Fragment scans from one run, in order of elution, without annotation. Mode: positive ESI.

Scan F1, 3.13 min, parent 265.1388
strong (>30%): 265.142
medium (5-30%): 99.044 109.096 150.030 157.064 167.106 180.041 189.110 209.105 209.113 221.058 227.894 229.056 229.080 247.083 248.981 249.147 249.175 261.229 263.073

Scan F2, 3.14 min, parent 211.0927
strong (>30%): 149.065 183.062 211.092
medium (5-30%): 109.102 119.084 135.093 149.097 149.133 167.070 167.108 172.030 175.150 177.026 184.072 192.109 193.123 193.159 194.949 195.063 200.056 203.062 204.962

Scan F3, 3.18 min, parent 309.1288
strong (>30%): 309.130
medium (5-30%): 307.155
weak (<5%): 112.956 113.061 128.082 137.100 143.103 173.095 187.099 203.067 207.071 209.114 211.215 263.102 264.133 268.097 269.919 273.108 274.107 291.093 291.128 295.057

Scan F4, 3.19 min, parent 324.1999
strong (>30%): 113.058 181.079 307.154
medium (5-30%): 111.083 161.086 181.047 182.032 184.098 189.134 204.084 215.158 220.106 231.134 239.122 241.165 256.120 265.086 289.158 297.099 306.150 322.170 324.201

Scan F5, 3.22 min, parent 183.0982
strong (>30%): 113.056 131.970 143.005 151.068 156.139 167.072 173.063 183.097
medium (5-30%): 100.075 111.083 137.097 141.960 153.057 159.948 159.971 163.025 172.044 177.973

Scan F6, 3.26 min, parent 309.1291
strong (>30%): 309.130
medium (5-30%): 123.121 126.053 171.115 213.043 229.067 257.074 283.031 291.129 307.151
weak (<5%): 174.134 230.988 237.115 239.011 249.163 275.199 279.248

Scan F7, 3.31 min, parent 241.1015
strong (>30%): 99.046 140.146 197.068 241.103
medium (5-30%): 135.023 157.007 165.101 181.090 182.064 196.132 200.169 215.071 225.151 229.074

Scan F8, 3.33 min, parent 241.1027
strong (>30%): 207.137 241.105
medium (5-30%): 107.050 107.087 167.047 173.061 183.100 193.016 199.092 205.133 212.085 215.132 225.944 230.085 233.088

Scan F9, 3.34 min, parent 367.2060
strong (>30%): 348.117 365.135 367.207
medium (5-30%): 175.071 195.102 205.125 223.142 238.030 249.141 251.118 265.141 273.198 281.135 291.157 295.157 304.859 309.168 321.107 335.281 349.194 351.032 365.198

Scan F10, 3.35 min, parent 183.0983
strong (>30%): 141.957 143.091 159.969 183.099
medium (5-30%): 81.070 97.967 109.102 132.946 140.108 141.986 146.166 156.139 160.977 161.971 165.090 167.039 177.980 179.112

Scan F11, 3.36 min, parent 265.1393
strong (>30%): 93.069 111.083 157.079 168.145 174.026 189.109 201.035 206.130 229.086 230.931 233.063 235.102 242.050 243.064 249.148 260.084

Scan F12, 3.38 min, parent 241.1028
strong (>30%): 201.046 241.106
medium (5-30%): 167.041 168.995 181.119 183.097 200.121 205.124 223.094 223.135 225.148 235.053

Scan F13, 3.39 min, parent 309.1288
strong (>30%): 309.131
medium (5-30%): 156.014 156.077 197.968 245.100
weak (<5%): 101.060 131.083 145.049 155.111 155.993 165.055 169.130 185.886 197.017 204.093 215.760 217.043 244.183 262.898 265.092 289.290 307.185

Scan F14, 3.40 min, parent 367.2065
strong (>30%): 251.129 309.164 365.190 367.209
medium (5-30%): 152.107 192.092 218.112 239.149 251.106 257.038 275.034 295.029 321.216 323.125 324.211 329.022 330.885 331.183 350.069 355.080 365.142 365.254

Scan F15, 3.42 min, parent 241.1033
strong (>30%): 241.104
medium (5-30%): 84.042 97.066 99.034 113.094 139.072 141.052 156.984 167.101 172.990 182.061 183.154 205.195 207.177 223.078 225.151 234.104 239.005
weak (<5%): 222.909

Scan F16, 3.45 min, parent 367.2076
strong (>30%): 89.059 156.103 157.129 183.103 195.032 205.050 205.964 207.177 215.021 219.049 231.143 261.126 264.208 291.163 293.185 307.123 321.103 342.256 349.172 365.128 365.154 365.200

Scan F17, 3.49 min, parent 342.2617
strong (>30%): 141.144 301.097 342.264
medium (5-30%): 96.074 119.084 123.115 142.908 155.960 157.084 163.075 198.067 208.981 274.186 277.175 282.177 300.089 315.015 325.079 330.114 332.398 335.134 340.169

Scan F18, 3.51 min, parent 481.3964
strong (>30%): 481.400
medium (5-30%): 123.043 123.125 127.074 140.143 149.065 265.076 270.082 275.195 317.089 325.226 342.258 367.941 385.059 413.231 414.167 420.142 464.374 467.069 470.246 479.218 479.263

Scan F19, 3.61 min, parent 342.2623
strong (>30%): 123.120 163.073 342.262
medium (5-30%): 83.052 95.089 105.032 140.145 174.076 187.107 196.099 244.059 266.150 281.188 282.117 285.126 298.140 300.252 323.136 325.090 325.162 330.890 340.180

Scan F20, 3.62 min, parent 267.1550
strong (>30%): 267.157
medium (5-30%): 81.073 95.054 125.098 155.978 188.075 194.910 205.059 206.086 210.877 217.061 225.082 232.100 249.117 249.146 253.073 255.104 256.085 265.134
weak (<5%): 209.114

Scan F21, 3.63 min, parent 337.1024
strong (>30%): 337.104
medium (5-30%): 115.038 115.997 143.103 159.895 175.137 203.118 217.120 222.075 225.112 231.012 241.093 247.080 260.068 285.146 291.897 309.115 317.047 317.124 318.126 335.171 335.222

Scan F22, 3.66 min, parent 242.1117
strong (>30%): 95.085 99.042 123.116 163.104 165.068 170.961 173.134 181.125 183.097 197.009 200.093 206.112 207.137 225.049 227.124
medium (5-30%): 163.037

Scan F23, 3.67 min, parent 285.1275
strong (>30%): 113.058 231.070 285.128
medium (5-30%): 114.011 131.088 184.074 187.074 189.164 199.097 213.098 257.086 265.137 266.898 269.922 282.020

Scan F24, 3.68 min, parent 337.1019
strong (>30%): 337.103
medium (5-30%): 163.070 182.992 200.087 205.041 211.172 217.143 253.037 265.952 275.074 304.042 320.082 333.852 335.143 335.180

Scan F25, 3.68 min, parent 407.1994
strong (>30%): 184.147 251.116 252.120 333.350 407.203
medium (5-30%): 111.041 130.960 202.075 203.078 207.137 225.088 245.064 251.043 275.202 286.169 337.142 349.158 362.139 363.065 364.265 390.864 405.235

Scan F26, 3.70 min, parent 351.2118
strong (>30%): 351.214
medium (5-30%): 78.047 163.076 167.124 193.123 199.119 210.990 224.115 242.115 267.178 269.079 294.971 299.907 300.128 300.922 312.898 327.090 333.205 334.213 341.177 348.938 349.196

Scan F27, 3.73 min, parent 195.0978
strong (>30%): 101.060 184.072 195.098
medium (5-30%): 163.038 174.132 176.978 178.966 179.019 188.081
weak (<5%): 182.863

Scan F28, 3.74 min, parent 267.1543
strong (>30%): 267.157
medium (5-30%): 113.058 129.094 191.107 199.097 203.008 206.161 229.074 231.055 233.118 246.101 247.074 248.098 249.116 249.146 265.141

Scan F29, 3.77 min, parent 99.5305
strong (>30%): 79.010 88.026 91.028 97.011
medium (5-30%): 79.100

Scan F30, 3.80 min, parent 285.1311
strong (>30%): 113.061 285.131
medium (5-30%): 124.040 125.053 175.055 194.121 195.127 207.136 218.142 226.048 233.215 241.233 241.994 245.080 247.086 252.914 257.061 267.132 267.155 275.123 282.335 283.159

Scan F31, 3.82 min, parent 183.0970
strong (>30%): 88.931 99.048 121.066 121.085 141.962 150.941 159.968 165.088 181.058
medium (5-30%): 97.965 141.943 142.982 148.968 158.972 163.121 166.093 181.039

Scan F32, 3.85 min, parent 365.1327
strong (>30%): 363.219 365.133
medium (5-30%): 165.083 201.128 245.071 245.149 250.261 257.134 263.089 266.140 279.058 285.109 292.214 300.890 302.221 303.202 304.198 307.151 320.186 348.197 353.131 363.175

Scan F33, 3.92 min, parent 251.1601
strong (>30%): 84.961 164.003 169.122 200.101 225.958 234.954 235.046 251.161
medium (5-30%): 111.076 127.115 165.032 174.060 191.935 208.932 233.136 234.915 235.951 249.254

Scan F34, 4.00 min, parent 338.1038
strong (>30%): 99.044 128.150 141.090 155.111 163.109 181.066 201.128 220.041 222.090 235.093 239.239 249.150 279.079 279.248 285.143 290.932 293.134 318.873 318.930 319.172 323.258 336.237

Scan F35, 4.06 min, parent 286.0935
strong (>30%): 113.061 263.073 286.089
medium (5-30%): 99.004 113.041 131.070 135.076 163.075 189.090 195.146 204.081 219.090 223.078 243.101 249.184 254.112 263.093 267.155 269.095 274.060 281.087 284.167

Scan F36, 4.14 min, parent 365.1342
strong (>30%): 101.060 149.057 157.121 161.088 167.068 168.070 191.072 207.134 210.940 237.084 263.085 269.180 275.080 286.054 305.129 306.244 321.177 333.128 333.157 349.261 354.896 363.216

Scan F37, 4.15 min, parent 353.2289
strong (>30%): 353.231
medium (5-30%): 143.108 161.050 167.060 184.037 191.037 233.061 237.114 238.913 239.131 245.040 267.051 288.357 294.151 295.180 306.991 310.915 314.924 326.863 326.978 335.277 351.214

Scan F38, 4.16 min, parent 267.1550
strong (>30%): 267.157
medium (5-30%): 143.103 149.102 151.119 155.067 169.807 207.097 209.151 209.197 215.027 230.928 249.207 250.179 250.942 261.094 264.982

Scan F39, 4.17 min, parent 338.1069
strong (>30%): 80.946 129.069 139.077 167.129 179.104 183.100 211.100 212.157 216.103 223.064 237.152 239.236 247.083 276.165 329.670 331.053 338.107
medium (5-30%): 157.104 163.017 258.087 320.905 336.186

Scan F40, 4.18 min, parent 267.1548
strong (>30%): 267.156
medium (5-30%): 99.001 109.065 119.085 147.114 173.093 195.166 215.170 249.151 250.136 252.092 254.072 265.145

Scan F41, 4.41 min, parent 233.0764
strong (>30%): 233.080
medium (5-30%): 127.115 173.069 205.044 214.128 216.935 229.988

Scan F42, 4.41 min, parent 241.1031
strong (>30%): 212.093 231.040 241.105
medium (5-30%): 111.089 125.096 135.116 163.152 165.032 179.011 180.988 182.992 183.138 201.074 203.908 207.031 211.027 215.059 229.957

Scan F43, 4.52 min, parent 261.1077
strong (>30%): 113.060 261.106
medium (5-30%): 113.094 114.061 114.087 133.066 179.032 182.040 207.014 207.137 215.065 223.088 225.058 233.084 244.124

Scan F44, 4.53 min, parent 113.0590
strong (>30%): 113.059
medium (5-30%): 87.080

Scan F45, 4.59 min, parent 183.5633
strong (>30%): 143.001 161.012 163.028 172.056 172.147 181.065
medium (5-30%): 117.959 119.004 124.989 145.015 148.973 156.140 159.953 159.970 160.989 163.053 169.011 177.984 179.025 179.078 179.112 181.036

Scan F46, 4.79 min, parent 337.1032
strong (>30%): 337.104
medium (5-30%): 108.056 123.044 147.119 189.087 199.074 211.131 233.179 248.089 265.108 300.852 318.759 321.174 334.977 335.222
weak (<5%): 136.071 161.080 178.045 222.066 290.918 335.145 335.196

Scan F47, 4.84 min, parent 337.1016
strong (>30%): 337.104
medium (5-30%): 84.079 95.085 125.098 151.114 209.154 216.109 225.127 233.075 237.137 261.113 263.079 263.125 279.123 292.817 308.912 309.911 310.907 330.929 335.036 335.174 335.220

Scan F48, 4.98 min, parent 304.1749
strong (>30%): 113.059 292.003
medium (5-30%): 115.098 166.101 178.088 206.885 231.052 233.979 234.931 247.080 276.973 285.960 291.925

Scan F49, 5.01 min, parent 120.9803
strong (>30%): 84.960 90.516 99.530
medium (5-30%): 102.968 120.980

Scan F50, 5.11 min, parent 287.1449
strong (>30%): 113.061 251.115 275.120
medium (5-30%): 111.047 111.081 117.053 222.191 231.088 245.077 245.108 247.086 263.054 266.905 271.197

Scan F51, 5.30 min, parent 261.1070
strong (>30%): 113.058 141.026 197.073 197.098 203.030 209.160 243.098 244.152 245.071

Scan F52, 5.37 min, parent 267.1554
strong (>30%): 267.154
medium (5-30%): 95.048 141.140 157.059 178.114 185.118 186.927 197.040 203.061 240.164 249.037 249.178 250.223 250.932 252.306

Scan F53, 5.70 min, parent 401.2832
strong (>30%): 399.256 401.287
medium (5-30%): 173.129 257.214 296.307 313.067 314.835 317.196 320.874 338.878 355.106 359.182 360.225 373.186 383.264 399.332
weak (<5%): 325.895

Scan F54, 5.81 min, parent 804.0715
strong (>30%): 115.113 173.154
medium (5-30%): 101.096 115.074 116.113 117.089 174.157 175.131 214.154 231.194 233.175 243.176 250.205 291.215 298.742 309.222 427.289 445.323 446.311 603.440 729.542 791.556

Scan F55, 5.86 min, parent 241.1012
strong (>30%): 109.098 165.977 202.004 221.932 225.875 241.100

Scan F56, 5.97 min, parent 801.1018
strong (>30%): 115.113 117.092 173.154 175.134 231.196 232.204 233.175 429.289
medium (5-30%): 101.097 115.078 116.121 118.091 174.155 214.159 243.136 249.202 270.224 289.238 291.220 298.732 365.292 445.314

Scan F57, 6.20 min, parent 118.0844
strong (>30%): 118.087
medium (5-30%): 101.000

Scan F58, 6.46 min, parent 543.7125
strong (>30%): 115.112 116.115 117.090 173.154 175.133 231.198 233.173 307.244
medium (5-30%): 115.077 213.106 232.137 291.214 313.200 347.285 351.266 370.263 435.793 437.295 466.824 487.323 488.335 503.350

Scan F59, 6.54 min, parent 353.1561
strong (>30%): 353.159
medium (5-30%): 99.064 158.964 207.139 254.077 275.189 291.135 308.898 313.179 315.839 318.367 330.158 331.273 331.306 335.845 337.123 337.149 337.866 345.212 347.020 351.220 351.288

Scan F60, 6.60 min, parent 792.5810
strong (>30%): 115.112 117.091 173.154 175.132 231.195 233.175 291.216
medium (5-30%): 99.080 115.075 116.083 156.140 159.139 174.155 176.137 191.169 234.180 292.222 309.226 349.255 367.265 465.344 523.399

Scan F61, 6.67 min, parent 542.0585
strong (>30%): 115.110 117.092 173.152 175.132 233.174
medium (5-30%): 81.030 135.102 185.137 222.136 223.129 231.193 234.181 247.183 251.189 266.852 291.215 307.247 347.172 349.254 371.240 407.298 429.281

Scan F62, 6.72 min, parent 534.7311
strong (>30%): 115.073 115.113 117.091 173.155 175.134 233.178
medium (5-30%): 99.042 99.078 101.098 135.102 159.135 176.132 186.128 232.189 291.252 293.230 349.261 372.225 407.299 425.146 429.268 492.768

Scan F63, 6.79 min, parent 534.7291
strong (>30%): 115.074 115.113 117.091 173.154 175.133 233.176 291.215
medium (5-30%): 81.028 99.070 116.115 118.095 186.168 215.149 231.197 234.165 249.207 309.223 349.252 407.298 486.299 513.069 532.387

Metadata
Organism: Homo sapiens
Instrument: maXis
Study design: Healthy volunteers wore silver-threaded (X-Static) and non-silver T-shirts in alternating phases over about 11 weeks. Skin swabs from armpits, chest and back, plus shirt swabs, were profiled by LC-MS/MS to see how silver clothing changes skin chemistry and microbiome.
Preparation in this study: Swabs extracted in 50:50 ethanol-water, dried and resuspended with internal standards; UPLC C18 reverse phase, Maxis Impact II QTOF, positive ESI, data-dependent MS/MS.
Method: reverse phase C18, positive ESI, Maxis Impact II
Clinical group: healthy
Material: skin swab, chest
Time: Week 4
Project: Lululemon clothes study
MassIVE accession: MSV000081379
